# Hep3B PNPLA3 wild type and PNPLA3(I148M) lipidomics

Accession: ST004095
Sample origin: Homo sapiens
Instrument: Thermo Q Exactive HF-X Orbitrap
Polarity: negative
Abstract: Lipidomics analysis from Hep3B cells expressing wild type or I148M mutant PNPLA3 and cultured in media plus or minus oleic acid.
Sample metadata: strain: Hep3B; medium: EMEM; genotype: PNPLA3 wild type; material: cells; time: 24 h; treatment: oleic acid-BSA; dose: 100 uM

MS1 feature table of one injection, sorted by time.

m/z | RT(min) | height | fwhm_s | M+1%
222.8779 | 2.77 | 4.4e4 | 61 | -
344.9789 | 2.77 | 4.3e4 | 30 | -
387.1029 | 2.77 | 3.6e4 | 26 | -
264.9344 | 2.77 | 3.5e4 | 11 | -
491.2625 | 2.79 | 1.4e5 | 13 | 24
546.2814 | 2.79 | 5.7e4 | 9 | -
423.2751 | 2.80 | 4.8e4 | 13 | -
297.0592 | 2.83 | 3.6e4 | 72 | -
681.2966 | 2.88 | 3.6e4 | 19 | 29
524.3359 | 2.99 | 1.2e5 | 12 | 30
436.2833 | 3.07 | 1.3e5 | 7 | 24
599.3205 | 3.09 | 2.9e5 | 6 | 31
526.3517 | 3.15 | 9.1e4 | 13 | 29
438.2991 | 3.18 | 4.7e4 | 7 | 20
494.3253 | 3.20 | 3.9e4 | 10 | 27
365.2367 | 3.21 | 4.9e4 | 6 | 17
466.2938 | 3.23 | 1.2e5 | 7 | 28
271.2281 | 3.23 | 9.9e4 | 7 | 18
462.2992 | 3.26 | 4.1e4 | 8 | 24
580.3623 | 3.28 | 3.5e4 | 13 | 40
327.2329 | 3.44 | 7.2e4 | 12 | 27
228.9055 | 3.60 | 3.9e4 | 6 | -
253.2171 | 3.72 | 5.1e4 | 12 | 21
303.2329 | 3.75 | 1.4e5 | 11 | 17
443.2625 | 3.79 | 6.2e4 | 14 | 21
694.4306 | 3.80 | 7.1e4 | 29 | -
271.0160 | 3.88 | 2.0e5 | 43 | -
721.4493 | 3.89 | 6.0e4 | 13 | -
520.9100 | 3.89 | 4.7e4 | 16 | -
384.9353 | 3.91 | 1.9e5 | 31 | -
215.1285 | 3.91 | 4.4e4 | 14 | -
212.9788 | 3.94 | 3.3e5 | 31 | -
720.4463 | 3.94 | 1.2e5 | 22 | -
568.4145 | 3.94 | 7.5e4 | 9 | -
568.1160 | 3.94 | 4.7e4 | 10 | -
772.3245 | 3.94 | 4.3e4 | 11 | -
250.9645 | 3.94 | 4.0e4 | 19 | -
231.9854 | 3.94 | 3.9e4 | 19 | -
362.9413 | 3.94 | 3.8e4 | 14 | -
636.3497 | 3.95 | 2.8e5 | 13 | 32
207.0883 | 3.95 | 5.6e4 | 14 | -
840.3118 | 3.95 | 4.3e4 | 9 | -
564.4317 | 3.95 | 3.9e4 | 8 | -
359.0709 | 3.95 | 3.7e4 | 22 | -
704.3372 | 3.97 | 8.2e4 | 12 | -
214.4959 | 3.97 | 7.1e4 | 4 | -
1091.7250 | 3.97 | 4.8e4 | 7 | -
572.3332 | 3.97 | 4.1e4 | 9 | -
283.2645 | 3.98 | 5.3e4 | 13 | -
834.2941 | 3.98 | 3.7e4 | 10 | -
548.2971 | 4.00 | 1.3e5 | 7 | 26
264.9343 | 4.00 | 8.4e4 | 15 | -
719.5646 | 4.00 | 5.4e4 | 4 | -
513.2852 | 4.00 | 5.3e4 | 15 | -
698.3205 | 4.00 | 5.1e4 | 13 | -
407.1687 | 4.00 | 4.1e4 | 15 | -
429.2827 | 4.01 | 9.0e4 | 7 | -
391.2622 | 4.01 | 7.4e4 | 11 | -
455.2823 | 4.01 | 6.9e4 | 14 | -
280.9829 | 4.01 | 5.1e4 | 18 | -
473.2828 | 4.01 | 4.8e4 | 8 | -
214.4922 | 4.03 | 8.1e4 | 15 | -
279.2330 | 4.03 | 6.4e4 | 6 | -
344.9790 | 4.03 | 5.3e4 | 23 | -
239.0921 | 4.03 | 4.0e4 | 13 | -
616.2850 | 4.03 | 3.9e4 | 7 | -
500.2074 | 4.03 | 3.8e4 | 6 | -
368.9614 | 4.05 | 6.8e4 | 28 | -
632.3933 | 4.05 | 5.7e4 | 18 | -
534.3565 | 4.05 | 3.9e4 | 9 | -
299.9190 | 4.06 | 6.7e4 | 38 | -
348.9542 | 4.06 | 5.9e4 | 9 | -
297.0592 | 4.08 | 4.2e4 | 70 | -
828.4059 | 4.30 | 4.5e4 | 16 | 45
222.8779 | 4.48 | 4.0e4 | 78 | -
552.3673 | 4.70 | 5.5e4 | 18 | 31
464.3145 | 4.76 | 1.9e5 | 9 | 26
554.3827 | 4.87 | 5.9e4 | 20 | 33
582.3778 | 4.93 | 1.0e5 | 16 | 38
299.2590 | 4.93 | 5.3e4 | 8 | 26
494.3252 | 4.96 | 3.7e4 | 8 | 33
635.4166 | 5.12 | 6.5e4 | 7 | 42
355.1583 | 5.21 | 6.3e4 | 13 | -
255.2328 | 5.26 | 1.1e5 | 7 | -
274.9769 | 5.27 | 4.3e4 | 11 | -
214.4963 | 5.30 | 6.5e4 | 6 | -
215.1285 | 5.30 | 4.8e4 | 16 | -
841.6239 | 5.30 | 4.4e4 | 15 | -
426.1716 | 5.32 | 1.1e5 | 15 | -
829.5923 | 5.32 | 9.1e4 | 15 | 45
372.9013 | 5.32 | 8.9e4 | 13 | -
385.9386 | 5.32 | 7.4e4 | 15 | -
212.8814 | 5.32 | 6.7e4 | 24 | -
265.1478 | 5.32 | 6.1e4 | 15 | -
862.5944 | 5.32 | 5.9e4 | 13 | -
560.8869 | 5.32 | 5.6e4 | 16 | -
249.0342 | 5.32 | 4.0e4 | 9 | -
248.8897 | 5.32 | 3.6e4 | 20 | -
686.8390 | 5.32 | 3.6e4 | 5 | -
368.9613 | 5.33 | 1.3e5 | 18 | -
207.0882 | 5.33 | 1.0e5 | 17 | -
239.0922 | 5.35 | 6.0e4 | 15 | -
723.6262 | 5.35 | 3.7e4 | 8 | -
452.9227 | 5.36 | 1.3e5 | 15 | -
221.1543 | 5.36 | 7.0e4 | 14 | -
203.0596 | 5.36 | 5.7e4 | 16 | -
765.6092 | 5.36 | 5.3e4 | 7 | -
271.2279 | 5.36 | 4.3e4 | 27 | -
472.9178 | 5.36 | 4.2e4 | 10 | -
239.1286 | 5.36 | 4.1e4 | 17 | -
473.2825 | 5.38 | 1.9e5 | 14 | 39
440.8885 | 5.38 | 1.1e5 | 15 | -
362.9419 | 5.38 | 7.6e4 | 15 | -
462.8793 | 5.38 | 6.0e4 | 15 | -
243.1600 | 5.38 | 5.1e4 | 13 | -
806.6026 | 5.38 | 4.9e4 | 8 | -
527.3379 | 5.38 | 4.2e4 | 7 | -
264.9343 | 5.39 | 2.0e5 | 15 | -
839.6192 | 5.39 | 1.7e5 | 15 | 56
297.1529 | 5.39 | 1.3e5 | 21 | -
482.3357 | 5.39 | 8.9e4 | 11 | -
409.3111 | 5.39 | 6.8e4 | 14 | -
550.8636 | 5.39 | 6.7e4 | 15 | -
249.0314 | 5.39 | 5.8e4 | 14 | -
394.8914 | 5.39 | 5.2e4 | 15 | -
340.2031 | 5.39 | 4.5e4 | 19 | -
319.1159 | 5.39 | 3.7e4 | 18 | -
398.9118 | 5.39 | 3.5e4 | 7 | -
742.6322 | 5.41 | 3.3e5 | 15 | 50
316.9476 | 5.41 | 3.2e5 | 15 | 12
310.9310 | 5.41 | 1.7e5 | 15 | -
349.2360 | 5.41 | 1.4e5 | 12 | -
304.9139 | 5.41 | 1.2e5 | 15 | -
715.6129 | 5.41 | 1.2e5 | 15 | -
294.9504 | 5.41 | 1.1e5 | 15 | -
508.8760 | 5.41 | 1.1e5 | 13 | -
758.5879 | 5.41 | 7.4e4 | 19 | 52
312.1719 | 5.41 | 7.4e4 | 19 | -
650.8687 | 5.41 | 7.1e4 | 12 | -
533.1435 | 5.41 | 6.7e4 | 11 | -
430.9293 | 5.41 | 6.2e4 | 8 | -
644.8510 | 5.41 | 5.2e4 | 17 | -
492.8992 | 5.41 | 5.1e4 | 13 | -
602.8756 | 5.41 | 5.0e4 | 15 | -
482.8768 | 5.41 | 4.8e4 | 15 | -
204.9701 | 5.41 | 4.6e4 | 15 | -
717.6117 | 5.41 | 4.5e4 | 15 | -
329.2332 | 5.41 | 4.3e4 | 14 | -
746.6531 | 5.41 | 3.6e4 | 8 | -
327.2540 | 5.42 | 3.4e5 | 11 | 26
397.1686 | 5.42 | 3.0e5 | 11 | 32
378.9183 | 5.42 | 2.5e5 | 15 | -
582.8805 | 5.42 | 1.2e5 | 14 | -
214.4921 | 5.42 | 1.2e5 | 13 | -
576.8634 | 5.42 | 8.7e4 | 15 | -
424.9116 | 5.42 | 6.2e4 | 11 | -
231.9853 | 5.42 | 5.9e4 | 11 | -
585.4864 | 5.42 | 5.6e4 | 10 | -
269.2122 | 5.42 | 5.3e4 | 22 | -
566.9051 | 5.42 | 5.3e4 | 13 | -
598.8550 | 5.42 | 5.2e4 | 12 | -
498.9179 | 5.42 | 5.1e4 | 14 | -
285.2071 | 5.42 | 5.0e4 | 16 | -
530.8670 | 5.42 | 4.8e4 | 15 | -
302.8300 | 5.42 | 4.5e4 | 10 | -
298.9572 | 5.42 | 4.5e4 | 14 | -
504.9366 | 5.42 | 4.1e4 | 7 | -
211.0972 | 5.42 | 4.1e4 | 17 | -
468.8963 | 5.42 | 3.8e4 | 13 | -
283.1915 | 5.42 | 3.8e4 | 19 | -
670.8641 | 5.42 | 3.6e4 | 9 | -
212.9788 | 5.44 | 3.4e5 | 26 | -
735.5819 | 5.44 | 3.2e5 | 15 | 63
563.5042 | 5.44 | 2.2e5 | 7 | 44
446.9057 | 5.44 | 2.2e5 | 15 | -
242.9432 | 5.44 | 2.2e5 | 15 | -
743.5946 | 5.44 | 2.0e5 | 13 | 59
481.3321 | 5.44 | 1.8e5 | 13 | -
520.9100 | 5.44 | 1.2e5 | 18 | -
662.4215 | 5.44 | 1.1e5 | 5 | 47
300.9748 | 5.44 | 1.1e5 | 15 | -
299.9190 | 5.44 | 9.3e4 | 10 | -
417.2235 | 5.44 | 9.1e4 | 9 | -
348.9539 | 5.44 | 8.1e4 | 10 | -
288.9364 | 5.44 | 8.1e4 | 14 | -
766.6212 | 5.44 | 7.7e4 | 11 | -
517.1480 | 5.44 | 7.5e4 | 9 | -
618.8511 | 5.44 | 7.3e4 | 12 | -
556.8807 | 5.44 | 6.2e4 | 13 | -
624.8684 | 5.44 | 5.9e4 | 15 | -
407.1688 | 5.44 | 5.5e4 | 17 | -
297.2433 | 5.44 | 5.3e4 | 27 | -
299.2590 | 5.44 | 5.2e4 | 17 | -
315.2539 | 5.44 | 4.9e4 | 17 | -
400.9091 | 5.44 | 4.8e4 | 15 | -
411.2063 | 5.44 | 4.7e4 | 12 | -
242.1759 | 5.44 | 4.5e4 | 20 | -
686.8389 | 5.44 | 4.5e4 | 6 | -
761.6012 | 5.44 | 4.4e4 | 10 | -
781.5302 | 5.44 | 4.0e4 | 11 | -
534.8874 | 5.44 | 3.9e4 | 15 | -
277.1445 | 5.44 | 3.9e4 | 16 | -
430.0689 | 5.44 | 3.6e4 | 11 | -
271.0159 | 5.45 | 3.4e5 | 21 | -
293.1758 | 5.45 | 2.7e5 | 15 | 24
795.6358 | 5.45 | 1.8e5 | 15 | -
514.8928 | 5.45 | 1.7e5 | 15 | -
357.2800 | 5.45 | 1.0e5 | 7 | -
760.5862 | 5.45 | 1.0e5 | 8 | -
588.8976 | 5.45 | 8.2e4 | 12 | -
236.1051 | 5.45 | 7.5e4 | 13 | -
313.2384 | 5.45 | 7.2e4 | 17 | -
716.6159 | 5.45 | 6.0e4 | 10 | -
791.6135 | 5.45 | 5.3e4 | 14 | -
262.0748 | 5.45 | 5.1e4 | 17 | -
297.1619 | 5.45 | 4.9e4 | 15 | -
466.9002 | 5.45 | 4.1e4 | 12 | -
628.8749 | 5.45 | 4.0e4 | 18 | -
811.5820 | 5.47 | 2.1e5 | 17 | 63
861.5922 | 5.47 | 1.5e5 | 15 | -
344.9789 | 5.47 | 5.8e4 | 20 | -
333.0952 | 5.47 | 5.4e4 | 15 | -
311.2227 | 5.47 | 4.3e4 | 19 | -
242.9945 | 5.47 | 3.6e4 | 9 | -
280.9830 | 5.48 | 4.4e4 | 29 | -
300.0965 | 5.90 | 2.0e5 | 95 | -
533.2918 | 5.90 | 4.8e4 | 9 | 43
622.4091 | 5.96 | 7.8e4 | 20 | 39
534.3566 | 6.01 | 2.4e5 | 7 | 26
596.3935 | 6.02 | 1.1e5 | 14 | 30
508.3408 | 6.05 | 8.2e4 | 8 | 32
314.1122 | 6.15 | 6.5e4 | 83 | -
859.5878 | 6.16 | 1.6e5 | 17 | 67
811.5825 | 6.18 | 8.3e4 | 20 | 53
210.9688 | 6.18 | 5.0e4 | 91 | -
793.6293 | 6.19 | 3.3e5 | 16 | 51
737.5803 | 6.19 | 6.3e4 | 28 | 45
760.5856 | 6.19 | 5.0e4 | 28 | -
715.6133 | 6.21 | 6.0e4 | 18 | -
839.6194 | 6.21 | 5.3e4 | 14 | 53
446.3766 | 6.22 | 9.1e4 | 10 | 26
742.6322 | 6.24 | 1.3e5 | 32 | 58
743.5951 | 6.47 | 6.7e4 | 69 | -
738.5832 | 6.50 | 4.0e4 | 64 | -
726.6452 | 6.54 | 1.4e5 | 69 | -
492.3461 | 6.72 | 3.0e5 | 8 | 35
494.3628 | 6.75 | 4.2e4 | 12 | -
431.3164 | 6.75 | 3.8e4 | 5 | -
582.4140 | 6.86 | 4.1e4 | 13 | -
839.4873 | 6.96 | 7.6e4 | 7 | 59
348.9541 | 7.02 | 5.5e4 | 26 | -
773.6419 | 7.02 | 4.8e4 | 35 | 48
227.9815 | 7.04 | 3.9e4 | 22 | -
842.6318 | 7.05 | 6.4e4 | 9 | 33
264.9344 | 7.05 | 6.0e4 | 16 | -
901.5450 | 7.05 | 4.6e4 | 7 | -
383.1896 | 7.07 | 3.8e4 | 15 | -
790.6321 | 7.07 | 3.7e4 | 27 | -
588.8976 | 7.07 | 3.6e4 | 16 | -
1043.0502 | 7.07 | 3.5e4 | 23 | -
271.0160 | 7.08 | 2.4e5 | 52 | -
760.5857 | 7.08 | 5.9e4 | 75 | -
409.2051 | 7.08 | 4.6e4 | 7 | -
407.1687 | 7.08 | 4.0e4 | 7 | -
735.5821 | 7.10 | 2.3e5 | 76 | 50
316.9478 | 7.10 | 1.1e5 | 16 | -
409.3111 | 7.10 | 7.4e4 | 16 | 32
715.6132 | 7.10 | 7.1e4 | 41 | 51
452.9226 | 7.10 | 5.9e4 | 20 | -
582.8806 | 7.10 | 5.3e4 | 12 | -
440.8886 | 7.10 | 4.3e4 | 11 | -
830.5946 | 7.10 | 4.2e4 | 7 | -
481.3322 | 7.10 | 4.2e4 | 10 | -
829.5923 | 7.10 | 4.0e4 | 5 | -
473.2824 | 7.10 | 3.8e4 | 6 | -
362.9416 | 7.10 | 3.7e4 | 22 | -
725.6419 | 7.11 | 2.9e5 | 70 | -
742.6322 | 7.11 | 1.9e5 | 42 | 47
232.9863 | 7.11 | 1.9e5 | 13 | -
839.6186 | 7.11 | 1.5e5 | 9 | 56
811.5824 | 7.11 | 1.5e5 | 11 | 51
309.2798 | 7.11 | 1.4e5 | 7 | 22
520.9099 | 7.11 | 1.2e5 | 11 | -
841.6284 | 7.11 | 1.2e5 | 10 | -
378.9184 | 7.11 | 9.5e4 | 34 | -
514.8929 | 7.11 | 9.3e4 | 11 | -
446.9056 | 7.11 | 8.7e4 | 12 | -
283.2643 | 7.11 | 8.6e4 | 6 | -
294.9502 | 7.11 | 7.6e4 | 13 | -
214.4918 | 7.11 | 5.8e4 | 22 | -
304.9140 | 7.11 | 5.6e4 | 12 | -
250.9646 | 7.11 | 5.0e4 | 10 | -
300.9752 | 7.11 | 4.7e4 | 13 | -
727.6482 | 7.11 | 4.1e4 | 44 | -
758.5876 | 7.11 | 3.9e4 | 15 | 69
618.8514 | 7.11 | 3.7e4 | 11 | -
368.9614 | 7.13 | 8.7e4 | 12 | -
593.4061 | 7.24 | 7.1e4 | 6 | 42
661.4396 | 7.33 | 5.9e4 | 6 | 32
691.5037 | 7.34 | 7.2e4 | 13 | 48
765.4717 | 7.36 | 4.9e4 | 7 | 59
207.0883 | 7.38 | 4.3e4 | 10 | -
790.6320 | 7.44 | 3.7e4 | 12 | -
933.4902 | 7.45 | 6.7e4 | 6 | 61
841.6284 | 7.45 | 5.4e4 | 31 | 69
348.9541 | 7.47 | 5.2e4 | 21 | -
214.4890 | 7.47 | 4.4e4 | 6 | -
1001.4779 | 7.47 | 3.9e4 | 5 | 44
562.3878 | 7.56 | 2.8e5 | 7 | 35
717.5194 | 7.59 | 2.1e5 | 12 | 45
650.4406 | 7.59 | 1.1e5 | 14 | 38
818.5558 | 7.62 | 5.6e4 | 13 | 56
694.4672 | 7.63 | 4.5e4 | 13 | 35
791.4875 | 7.68 | 3.2e5 | 14 | 74
841.5029 | 7.71 | 3.4e5 | 6 | 50
536.3722 | 7.71 | 1.6e5 | 7 | 31
750.4832 | 7.80 | 3.5e4 | 6 | 50
867.5187 | 7.83 | 2.0e5 | 6 | 57
843.5186 | 7.90 | 6.9e4 | 6 | 51
782.5347 | 8.09 | 5.5e4 | 7 | 47
705.5193 | 8.11 | 1.5e5 | 11 | 39
938.5524 | 8.11 | 3.8e4 | 6 | 39
743.4879 | 8.12 | 5.9e4 | 8 | -
901.5457 | 8.14 | 4.3e4 | 6 | 42
1243.7174 | 8.17 | 6.7e4 | 7 | 62
879.5038 | 8.17 | 6.3e4 | 6 | 55
829.4881 | 8.18 | 1.1e5 | 7 | 45
794.5542 | 8.18 | 4.0e4 | 15 | 61
805.5027 | 8.22 | 7.9e4 | 7 | -
842.5560 | 8.23 | 6.7e4 | 18 | 50
866.5563 | 8.23 | 4.5e4 | 14 | 39
843.5184 | 8.25 | 1.1e5 | 15 | 59
735.5306 | 8.29 | 5.2e4 | 10 | -
868.5711 | 8.31 | 4.4e4 | 32 | -
793.5030 | 8.34 | 3.2e5 | 7 | 47
690.4508 | 8.34 | 9.9e4 | 7 | 70
820.5714 | 8.37 | 1.2e5 | 16 | 52
763.5615 | 8.38 | 1.5e5 | 12 | 41
1082.6488 | 8.38 | 6.1e4 | 6 | 73
1269.7320 | 8.40 | 1.6e5 | 7 | 68
731.5351 | 8.44 | 7.5e4 | 21 | -
780.5192 | 8.44 | 5.3e4 | 17 | 52
520.3775 | 8.46 | 1.1e5 | 9 | 39
804.5186 | 8.46 | 5.4e4 | 11 | 33
242.9945 | 8.46 | 4.1e4 | 37 | -
855.5035 | 8.49 | 2.8e5 | 5 | 57
769.5059 | 8.49 | 1.4e5 | 9 | 45
796.5143 | 8.50 | 2.4e5 | 15 | 47
1040.6385 | 8.50 | 2.0e5 | 6 | 70
920.5956 | 8.50 | 1.0e5 | 9 | 58
212.9645 | 8.50 | 4.6e4 | 90 | -
764.4992 | 8.52 | 5.3e4 | 6 | 35
778.4821 | 8.53 | 6.2e4 | 5 | 38
355.3219 | 8.53 | 5.5e4 | 6 | -
761.5459 | 8.58 | 1.9e5 | 11 | 49
708.4603 | 8.58 | 6.2e4 | 6 | 42
805.4877 | 8.61 | 1.6e5 | 6 | 43
804.5770 | 8.64 | 3.8e4 | 35 | -
229.9056 | 8.64 | 3.6e4 | 60 | -
901.5446 | 8.65 | 6.3e4 | 7 | 58
297.0591 | 8.65 | 4.7e4 | 137 | -
522.3933 | 8.65 | 3.9e4 | 12 | 41
718.5745 | 8.67 | 1.8e5 | 26 | 50
869.5339 | 8.67 | 1.4e5 | 7 | 58
743.4868 | 8.67 | 1.1e5 | 7 | -
815.5618 | 8.68 | 9.7e4 | 28 | 65
228.9055 | 8.70 | 2.9e5 | 119 | -
666.4510 | 8.71 | 9.7e4 | 7 | 52
1167.7006 | 8.73 | 2.0e5 | 6 | 61
842.5554 | 8.74 | 4.4e4 | 10 | -
872.5446 | 8.74 | 3.7e4 | 16 | -
610.4456 | 8.76 | 6.9e4 | 17 | 37
734.4759 | 8.77 | 3.4e5 | 7 | 47
212.9105 | 8.79 | 1.8e5 | 105 | -
701.5843 | 8.81 | 2.6e5 | 26 | 45
220.8771 | 8.82 | 8.6e4 | 134 | -
348.9542 | 8.82 | 6.1e4 | 22 | -
691.5556 | 8.82 | 5.2e4 | 24 | -
719.4887 | 8.84 | 2.9e5 | 8 | 44
222.8779 | 8.84 | 1.2e5 | 91 | -
210.9687 | 8.84 | 6.9e4 | 19 | -
904.6012 | 8.87 | 1.1e5 | 8 | 62
243.1599 | 8.87 | 3.6e4 | 27 | -
271.0159 | 8.88 | 3.4e5 | 47 | -
232.9863 | 8.88 | 2.0e5 | 49 | -
214.4903 | 8.88 | 1.3e5 | 23 | -
1023.4806 | 8.88 | 1.0e5 | 9 | -
791.6126 | 8.88 | 8.0e4 | 9 | -
264.9343 | 8.88 | 7.5e4 | 72 | -
233.9303 | 8.88 | 7.2e4 | 15 | -
1091.4686 | 8.88 | 5.9e4 | 9 | -
202.9391 | 8.88 | 4.0e4 | 11 | -
749.6026 | 8.90 | 2.9e5 | 7 | 45
955.4926 | 8.90 | 2.0e5 | 8 | 66
214.4874 | 8.90 | 1.3e5 | 7 | -
841.6273 | 8.90 | 9.3e4 | 6 | 64
473.2823 | 8.90 | 8.5e4 | 6 | -
681.6154 | 8.90 | 7.6e4 | 8 | -
744.4873 | 8.90 | 5.2e4 | 23 | -
387.1028 | 8.90 | 5.0e4 | 55 | -
